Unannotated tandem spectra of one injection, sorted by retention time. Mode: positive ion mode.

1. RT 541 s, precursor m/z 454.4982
# S, > 20 %
300.3249 452.5166
# M, 5–20 %
301.3289 282.3192
# W, ≤ 5 %
284.3303

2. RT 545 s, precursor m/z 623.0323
# S, > 20 %
540.0065 623.0322 477.9897 620.7064 558.0172 475.9930 393.9703 455.9876
# M, 5–20 %
415.9732 413.9770 331.9548 541.0105 351.9613 333.9478

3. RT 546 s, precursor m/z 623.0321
# S, > 20 %
540.0062 623.0337 620.7075 477.9897 558.0153 393.9697 475.9942
# M, 5–20 %
413.9753 455.9866 331.9525 415.9719 541.0111 351.9587 289.9427

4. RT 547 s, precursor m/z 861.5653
# S, > 20 %
787.4920 788.4928 603.5304 283.0196 789.4912
# M, 5–20 %
861.5593 786.4758 263.2309 760.4869 759.4872 259.1289 260.1320 604.5424 843.5450

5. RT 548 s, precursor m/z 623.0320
# S, > 20 %
623.0324 540.0060 620.7062 477.9890 558.0168
# M, 5–20 %
455.9874 393.9726 475.9937 413.9779 415.9732 331.9561 541.0101 351.9567 457.9824

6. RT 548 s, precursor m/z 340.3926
# S, > 20 %
338.3424
# W, ≤ 5 %
242.2488

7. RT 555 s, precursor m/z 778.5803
# S, > 20 %
778.5800
# M, 5–20 %
184.0733
# W, ≤ 5 %
496.3246 599.5030

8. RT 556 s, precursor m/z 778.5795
# S, > 20 %
778.5793
# W, ≤ 5 %
184.0745 219.1743 496.3251 146.9836 598.5219 599.5061 723.4840 185.0740 577.5098

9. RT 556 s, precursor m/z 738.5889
# S, > 20 %
276.2687 647.4211 184.0734
# M, 5–20 %
277.2714 648.4209 300.2882 558.5214 259.2387 294.2773 260.2437 396.3440 560.5337 649.4316 236.1471

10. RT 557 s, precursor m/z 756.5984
# S, > 20 %
276.2675 184.0731
# M, 5–20 %
277.2706 300.2888 259.2414 558.5208 294.2783 396.3459 559.5237 576.5316
# W, ≤ 5 %
560.5350 301.2909 378.3376 247.2419

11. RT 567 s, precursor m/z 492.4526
# S, > 20 %
242.2868 381.2601 316.7947 490.5117 284.3358 363.1692 135.1173 186.2228 188.1538 228.2611 253.1303 113.1178 167.0654 239.0907

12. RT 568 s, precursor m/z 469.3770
# S, > 20 %
287.1742 104.9731 467.5264 466.5362
# M, 5–20 %
288.1777 282.3164 163.1502 356.3889 205.1940 203.0928 467.3448 467.3827 323.2899 231.2085

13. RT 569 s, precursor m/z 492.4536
# S, > 20 %
490.4145 447.3628 185.1352 326.8146 177.1626 336.8004 489.3913 489.1928 449.3791 203.1740 255.1430 157.0805 451.3427 198.1673

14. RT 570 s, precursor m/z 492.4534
# S, > 20 %
109.1061 255.2080 489.4255 490.3297 336.8070 447.3680 212.2382 114.0917 262.1876 270.3167 294.1383 111.1167 149.0198 321.2470

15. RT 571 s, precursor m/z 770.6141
# S, > 20 %
184.0749 290.2835 262.2529
# M, 5–20 %
300.2880 572.5461 291.2867 276.2719 273.2585 250.2511 573.5359 752.5997 263.2607 770.6210 590.5556

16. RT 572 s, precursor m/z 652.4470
# S, > 20 %
495.2638 551.3256 439.2025 496.2684 552.3300 607.3873
# M, 5–20 %
608.3916 383.1395 649.7377 440.2064
# W, ≤ 5 %
497.2709 553.3326

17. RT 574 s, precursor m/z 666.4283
# S, > 20 %
495.2663 551.3279 439.2053 629.3790 552.3419 440.2033 496.2722
# M, 5–20 %
607.3921 664.7372 497.2749 301.3350 608.3981 300.3243 383.1510

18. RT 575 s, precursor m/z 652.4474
# S, > 20 %
649.7399 495.2650 648.7431 551.3270 650.7457
# M, 5–20 %
496.2607 650.6930 439.2107 552.3209 497.2751 607.3877 650.6610 649.4331 324.3626

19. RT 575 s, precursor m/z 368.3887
# S, > 20 %
368.3864 256.2621
# M, 5–20 %
366.3742 97.1015 109.0721 324.3570 366.4112 257.2624 110.1034 147.1212 230.1998 185.1477

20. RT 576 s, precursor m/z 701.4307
# S, > 20 %
701.4295
# W, ≤ 5 %
265.2530 244.1422 699.5680 420.3977 563.5333 681.5530 119.0923 339.2931 561.4810 659.5137 291.1567 299.0608 569.3430

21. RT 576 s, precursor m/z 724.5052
# S, > 20 %
567.3237 623.3856 511.2597 679.4459 624.3896 568.3252 680.4564
# M, 5–20 %
512.2647 455.1981 681.4590 625.3882 337.2726 569.3281
# W, ≤ 5 %
685.4374

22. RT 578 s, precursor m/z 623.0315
# S, > 20 %
623.0336 540.0060 620.7079 477.9906 558.0176 475.9971 393.9700
# M, 5–20 %
455.9899 415.9723 541.0118 351.9612 413.9770 289.9421 331.9546

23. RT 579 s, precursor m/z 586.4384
# S, > 20 %
474.3116 418.2489 530.3738 475.3167
# M, 5–20 %
362.1876 531.3748 419.2534 586.4354 476.3203 306.1255

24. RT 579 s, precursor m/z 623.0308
# S, > 20 %
623.0317 540.0063 620.7054 477.9902 558.0173 475.9937 393.9704
# M, 5–20 %
455.9888 413.9764 415.9741 331.9546 541.0117 329.9556 478.9832

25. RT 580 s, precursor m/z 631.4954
# S, > 20 %
474.3118 530.3742 586.4369 475.3148 531.3777 418.2498
# M, 5–20 %
587.4407
# W, ≤ 5 %
532.3807 419.2535 476.3178 362.1872 588.4430

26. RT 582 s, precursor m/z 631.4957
# S, > 20 %
474.3121 530.3737 586.4362 475.3175 418.2507 531.3800
# M, 5–20 %
587.4394 419.2532 476.3168 362.1892 532.3836
# W, ≤ 5 %
629.5618

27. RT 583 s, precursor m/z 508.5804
# S, > 20 %
508.5793
# W, ≤ 5 %
256.2978 284.3291 254.2493 338.3773 506.5644 340.3966 282.2718 316.2965 175.1134 505.3296 248.1610 257.3033

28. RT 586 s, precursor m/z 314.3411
# S, > 20 %
282.3144
# M, 5–20 %
283.3194 226.2547 314.3415 244.2619
# W, ≤ 5 %
156.1739 254.2876 268.3015 142.1582 100.1151

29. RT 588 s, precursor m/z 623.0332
# S, > 20 %
620.7061 540.0077 623.0322 477.9890 558.0148 455.9854
# M, 5–20 %
413.9783 415.9708 393.9713 475.9938 541.0120 300.3270 351.9611 289.9409

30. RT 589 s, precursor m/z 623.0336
# S, > 20 %
620.7102 540.0095 623.0356 477.9946 475.9964
# M, 5–20 %
558.0178 455.9859 393.9725 415.9742 300.3279 541.0107 351.9597 413.9741 331.9587

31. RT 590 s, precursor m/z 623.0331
# S, > 20 %
620.7062 540.0042 623.0339 477.9895 393.9692 475.9955
# M, 5–20 %
558.0164 455.9857 415.9737 331.9546 300.3257 541.0088 351.9601 413.9792

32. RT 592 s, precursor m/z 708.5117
# S, > 20 %
551.3278 495.2659 439.2010 607.3939 552.3294 608.3887 496.2713 440.2045
# M, 5–20 %
377.3189 663.4585 553.3386 383.1413 664.4651
# W, ≤ 5 %
497.2735

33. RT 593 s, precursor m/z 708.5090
# S, > 20 %
551.3281 495.2659 607.3903 439.2018 552.3286 608.3958 496.2693
# M, 5–20 %
440.2056 663.4496 383.1397 664.4594 300.3264 553.3271 609.4090

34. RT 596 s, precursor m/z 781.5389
# S, > 20 %
184.0735 146.9807
# M, 5–20 %
477.2632 781.5439 599.5007 764.5321 763.5231 577.5201 478.2684 616.5236 779.5690 451.2476
# W, ≤ 5 %
207.9936 600.5155

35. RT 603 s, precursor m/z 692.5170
# S, > 20 %
535.3336 591.3943 647.4589 536.3365 592.3986
# M, 5–20 %
537.3081 648.4665 593.3965 479.2701 481.2507 649.4388 538.3243 594.3776
# W, ≤ 5 %
650.4496

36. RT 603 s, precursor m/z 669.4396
# S, > 20 %
669.4406
# W, ≤ 5 %
649.4395 593.3755 245.2256 667.6337 219.1798 347.2220 537.3373 622.0269 512.5379 654.4528 427.2468 179.0823 598.5118

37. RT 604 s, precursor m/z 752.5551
# S, > 20 %
164.0093 709.5068 752.5517 589.5569 710.5205 120.9658
# M, 5–20 %
145.9970 590.5498 611.5286 101.0751 711.5139 447.2936 591.5665 612.5297

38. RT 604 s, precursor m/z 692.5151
# S, > 20 %
537.3120 481.2504 593.3769 535.3345 591.3965 649.4362 538.3146 536.3361 594.3784
# M, 5–20 %
647.4637 425.1857 650.4442 495.2617 551.3298

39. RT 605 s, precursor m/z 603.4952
# S, > 20 %
603.4959
# M, 5–20 %
601.4714
# W, ≤ 5 %
601.5424 142.1516 435.3074 326.3770 600.5287 284.2919 600.4701 282.3138 324.3287 313.2952 557.4809 109.0994

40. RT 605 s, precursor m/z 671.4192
# S, > 20 %
671.4207
# M, 5–20 %
669.4358 669.5939 575.5005 668.5714 604.5203 101.0747 605.5262 347.2234 240.1969 99.0794 411.4079 389.2925 655.5933

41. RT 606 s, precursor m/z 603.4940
# S, > 20 %
603.4925 601.4777
# M, 5–20 %
142.1607 600.5194
# W, ≤ 5 %
193.0831 123.1198 143.1641 560.4224 354.3833 247.0213 111.1199 153.0878 151.1525 269.1038

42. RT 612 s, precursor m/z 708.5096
# S, > 20 %
495.2637 551.3256 607.3889 663.4514 552.3293 608.3915 496.2667
# M, 5–20 %
439.2003 664.4540 553.3334 609.3963 440.2058
# W, ≤ 5 %
497.2674 665.4611

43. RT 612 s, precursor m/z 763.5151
# S, > 20 %
101.0724 102.1302 184.0744
# M, 5–20 %
103.1306 98.0722 185.0793
# W, ≤ 5 %
551.3244 120.9615 164.0129 99.0814

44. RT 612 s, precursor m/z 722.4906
# S, > 20 %
685.4334 495.2636 551.3264 607.3904
# M, 5–20 %
663.4521 552.3303 608.3911 496.2695 439.2046 664.4550
# W, ≤ 5 %
686.4404 553.3343 440.2016

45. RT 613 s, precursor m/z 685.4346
# S, > 20 %
685.4333
# W, ≤ 5 %
685.2864

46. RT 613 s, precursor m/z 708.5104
# S, > 20 %
551.3306 495.2677 607.3976 552.3305 496.2695 663.4549 608.3983
# M, 5–20 %
664.4564 439.2038 609.3943 553.3309 440.2107 497.2790
# W, ≤ 5 %
554.3322

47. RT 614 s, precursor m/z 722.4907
# S, > 20 %
685.4325 551.3261 495.2624 607.3865 552.3287
# M, 5–20 %
663.4504 496.2662 608.3937 439.2010 686.4413 664.4565
# W, ≤ 5 %
497.2567 609.4001 665.4606

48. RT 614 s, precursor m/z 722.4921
# S, > 20 %
685.4368 495.2655 551.3288 607.3922 552.3315
# M, 5–20 %
663.4518 608.3915 496.2681 439.2012 664.4568 553.3305 686.4383
# W, ≤ 5 %
665.4665 609.3903

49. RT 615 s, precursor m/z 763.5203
# S, > 20 %
101.0731 184.0726 102.1296
# M, 5–20 %
98.0724 103.1305 186.0805
# W, ≤ 5 %
551.3301 103.0717 102.0950 97.0805 663.4579 101.1198 185.0672 600.5278

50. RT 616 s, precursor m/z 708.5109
# S, > 20 %
551.3267 495.2645 607.3895 663.4532 608.3925 552.3309 496.2684 664.4555
# M, 5–20 %
439.2033 609.3967 553.3342 665.4572 497.2727

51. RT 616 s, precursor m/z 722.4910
# S, > 20 %
685.4353 551.3281 495.2651 607.3903
# M, 5–20 %
552.3320 663.4495 496.2680 608.3922 439.2030 664.4571
# W, ≤ 5 %
686.4387

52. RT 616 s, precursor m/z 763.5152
# S, > 20 %
101.0722 184.0749 102.1294
# M, 5–20 %
98.0718 164.0092 102.0720 120.9665
# W, ≤ 5 %
185.0756 103.1350 599.5043 495.2660 551.3215

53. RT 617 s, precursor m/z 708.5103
# S, > 20 %
551.3269 495.2644 607.3896 663.4521 608.3931 552.3307 496.2685 664.4556
# M, 5–20 %
439.2021 553.3326 609.3954
# W, ≤ 5 %
497.2712 665.4587 440.2070

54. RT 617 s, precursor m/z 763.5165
# S, > 20 %
101.0727 184.0730 102.1295
# M, 5–20 %
164.0091
# W, ≤ 5 %
621.4839 102.0744 98.0741

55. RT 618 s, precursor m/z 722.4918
# S, > 20 %
685.4348 495.2647 551.3276 607.3911
# M, 5–20 %
552.3315 608.3944 663.4529 496.2679 439.2012 664.4548
# W, ≤ 5 %
686.4387 553.3351

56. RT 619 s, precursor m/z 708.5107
# S, > 20 %
551.3273 495.2652 607.3892 663.4531 608.3936 552.3306 496.2686 664.4555
# M, 5–20 %
439.2037 609.3969 553.3361
# W, ≤ 5 %
497.2734 440.2038 665.4591

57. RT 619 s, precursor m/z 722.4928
# S, > 20 %
685.4340 551.3268 495.2658 607.3912
# M, 5–20 %
552.3312 496.2686 663.4514 608.3968 439.2032 664.4531
# W, ≤ 5 %
686.4362 553.3353 497.2734

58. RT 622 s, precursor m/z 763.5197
# S, > 20 %
184.0737 101.0727
# M, 5–20 %
164.0092 185.0797 621.4814 719.4575 622.4887 120.9683 102.1288
# W, ≤ 5 %
763.5245 599.5122 600.5019 439.2269

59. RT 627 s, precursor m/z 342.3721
# S, > 20 %
254.2842 272.2964 340.3939 282.3162
# M, 5–20 %
255.2885 342.3721 273.3032 240.2710 283.3163 226.2678 217.2434 256.2876
# W, ≤ 5 %
162.0383 311.3452

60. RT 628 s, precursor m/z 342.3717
# S, > 20 %
254.2831 272.2935 282.3154 255.2895 342.3718
# M, 5–20 %
340.3917 273.2969 310.3434 256.2997 184.2071 198.2174 283.3137
# W, ≤ 5 %
156.1730 226.2576

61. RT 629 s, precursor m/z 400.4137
# S, > 20 %
282.3166 344.3489 283.3157
# M, 5–20 %
338.3908 284.3173 333.2033 260.1983 282.9774 258.0684 328.3502

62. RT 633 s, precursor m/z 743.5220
# S, > 20 %
463.2800 355.2203 599.5050 464.2870
# M, 5–20 %
743.5198 356.2293 699.4586 465.2982 605.5306 184.0723 263.2371 603.5521 741.4475 600.5031

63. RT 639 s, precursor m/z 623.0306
# S, > 20 %
620.7037 540.0071 623.0295 477.9870 300.3270 475.9932 393.9701
# M, 5–20 %
455.9889 413.9821 415.9756 558.0125 395.9671 282.2865 289.9413

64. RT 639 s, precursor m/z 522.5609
# S, > 20 %
522.5612 352.3489
# M, 5–20 %
370.3690 268.3042 159.1125 270.2821 354.3776 520.5802 121.1015 251.2106 270.3149 519.4516 241.1954
# W, ≤ 5 %
300.3309

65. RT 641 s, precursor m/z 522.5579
# S, > 20 %
522.5612
# M, 5–20 %
370.3615 271.2816 268.2977 352.3505 520.4556 270.3101 139.1479 266.2997 300.2842 312.3630 298.3114 121.1045 296.3322

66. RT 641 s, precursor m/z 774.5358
# S, > 20 %
774.5393 167.9816 184.0755
# M, 5–20 %
185.9916 771.5714 226.0200 359.0245 164.0096 772.5219 116.0776 159.0066 161.1367 490.4125 291.1177

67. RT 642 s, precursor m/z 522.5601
# S, > 20 %
522.5620
# M, 5–20 %
519.4578 352.3549 370.3701 300.3210 270.2831 296.3315 267.2755 520.5903 268.2975 371.3661 258.2140 193.0837 285.3173

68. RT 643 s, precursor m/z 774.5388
# S, > 20 %
774.5312 167.9799 184.0719
# M, 5–20 %
185.9889 771.5786 772.5267 732.4966 177.1164 559.5222 771.6609 356.0737 731.4956 121.1051

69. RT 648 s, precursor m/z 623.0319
# S, > 20 %
620.7041 623.0309 540.0066 558.0163 393.9676 477.9919
# M, 5–20 %
300.3224 331.9517 455.9869 475.9941 415.9717 413.9778 541.0060 268.9886

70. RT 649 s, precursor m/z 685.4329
# S, > 20 %
685.4319
# M, 5–20 %
505.3437 323.1419 683.5829 683.4248 683.5375 506.3485 332.1948 195.0943 617.5947 249.2561 397.2197 238.1107 363.2122

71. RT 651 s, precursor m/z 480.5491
# S, > 20 %
480.5461
# M, 5–20 %
356.3856 256.3011 357.3882 125.1319 282.3269 125.9594 478.2679 405.2690 464.3419 284.3145 394.4058
# W, ≤ 5 %
170.1926

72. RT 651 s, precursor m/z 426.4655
# S, > 20 %
424.4869 300.3225 272.2982 301.3291 254.2820
# M, 5–20 %
256.2975 410.4362 284.3272 338.3829 382.4017 381.1945 173.0794 296.3320 111.1156

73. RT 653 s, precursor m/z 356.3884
# S, > 20 %
354.4064 310.3472
# M, 5–20 %
268.2978 356.3868 300.3229 282.3164
# W, ≤ 5 %
311.3436 167.0751

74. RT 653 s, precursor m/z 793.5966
# S, > 20 %
793.5931 513.3502
# M, 5–20 %
491.3689 184.0716 195.1058 599.4940 514.3519 164.0055 195.0014 106.0729 652.4636 146.9822 219.0513 120.9650

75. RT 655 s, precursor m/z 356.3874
# S, > 20 %
300.3246 354.4067
# M, 5–20 %
310.3448 301.3291 282.3130
# W, ≤ 5 %
268.3024 302.3287

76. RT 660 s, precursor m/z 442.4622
# S, > 20 %
338.3802 340.3959 356.3861 339.3776 341.3964
# M, 5–20 %
357.3937 424.4599 442.4618 142.1219 440.5085 310.3488 183.0437 422.4465 352.3871

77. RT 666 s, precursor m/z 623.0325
# S, > 20 %
540.0077 620.7014 623.0329 477.9903 475.9945
# M, 5–20 %
393.9640 300.3220 558.0200 415.9760 413.9771 455.9762 331.9547 289.9398 334.9328

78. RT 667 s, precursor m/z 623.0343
# S, > 20 %
620.7073 623.0303 540.0041 300.3252 477.9855 475.9921 413.9753 393.9668 558.0199
# M, 5–20 %
455.9823 457.9804 331.9555 351.9641 349.9624

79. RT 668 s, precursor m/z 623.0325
# S, > 20 %
620.7023 540.0065 623.0323 455.9908 300.3260
# M, 5–20 %
351.9616 415.9715 475.9907 558.0172 478.0021 413.9771 393.9659 352.9521 274.9368

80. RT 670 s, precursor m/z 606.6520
# S, > 20 %
606.6526 267.2670
# M, 5–20 %
284.2957 604.6475 323.3283 282.3176 418.9481 604.4696 312.3188 235.1191 263.1576 566.4073 371.3640 532.4626

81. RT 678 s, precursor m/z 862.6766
# S, > 20 %
862.6752
# M, 5–20 %
285.0296
# W, ≤ 5 %
283.0254 446.2492

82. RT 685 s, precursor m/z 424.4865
# S, > 20 %
424.4856
# M, 5–20 %
300.3306 282.3156 338.3714 422.4760 172.2093 340.3932 378.4298 260.1460 188.0289 284.3300 251.1637 256.2985 219.1030

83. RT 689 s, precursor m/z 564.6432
# S, > 20 %
564.6429 282.2795 310.3111
# M, 5–20 %
283.2820 299.3063 311.3144 327.3361 281.2973 309.3266
# W, ≤ 5 %
328.3416 562.6302

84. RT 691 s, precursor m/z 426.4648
# S, > 20 %
424.4867 300.3253 338.3767 301.3261
# M, 5–20 %
339.3734 356.3870 310.3528 272.3069 357.3972 282.3118 312.3599 284.3361 302.3269 98.0749

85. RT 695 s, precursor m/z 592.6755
# S, > 20 %
592.6756
# M, 5–20 %
356.3903
# W, ≤ 5 %
590.6629 357.3985 340.3701 590.5547 545.4520 393.3686 284.3323 165.1668 285.3403 119.0890 466.8973 310.3049

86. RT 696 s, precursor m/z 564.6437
# S, > 20 %
564.6430
# M, 5–20 %
310.3111 282.2834
# W, ≤ 5 %
283.2856 311.3104 282.3156 328.3589 284.3303 327.3355 328.3320 299.3080 562.6174 312.3670 309.3210

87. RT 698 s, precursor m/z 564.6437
# S, > 20 %
564.6428
# M, 5–20 %
282.2797 310.3100
# W, ≤ 5 %
311.3123 327.3361 284.3284 309.3290 328.3546 562.6318 283.2829 284.2980 279.1541 282.2432 561.5437

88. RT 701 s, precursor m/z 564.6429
# S, > 20 %
564.6432
# M, 5–20 %
310.3099 282.2787
# W, ≤ 5 %
299.3050 327.3340 311.3138 309.3245 328.3555 562.6188 546.5630 283.2824 300.3163 312.3710 326.3670

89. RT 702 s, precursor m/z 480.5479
# S, > 20 %
480.5479 328.3548
# M, 5–20 %
338.3768 300.3329 356.3951 310.3489 135.1198 145.0977 228.2712 284.3364 461.1772 200.2294
# W, ≤ 5 %
137.0647 329.3719

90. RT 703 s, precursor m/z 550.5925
# S, > 20 %
550.5896 356.3831 296.3299
# M, 5–20 %
268.2985 284.3296 296.2888 548.6036 267.2674 493.9959 338.3786 175.1312 95.0897 476.4427 165.0559

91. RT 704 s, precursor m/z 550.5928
# S, > 20 %
550.5941 356.3949
# M, 5–20 %
296.3344 548.6142 267.2648 242.2435 284.3011 296.2962 314.3112 534.5998 123.0456 298.3099 163.1121 268.2962

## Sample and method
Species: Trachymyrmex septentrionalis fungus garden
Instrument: maXis
Method: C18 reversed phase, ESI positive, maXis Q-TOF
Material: fungus garden
Extract: dichloromethane:methanol 2:1
Study: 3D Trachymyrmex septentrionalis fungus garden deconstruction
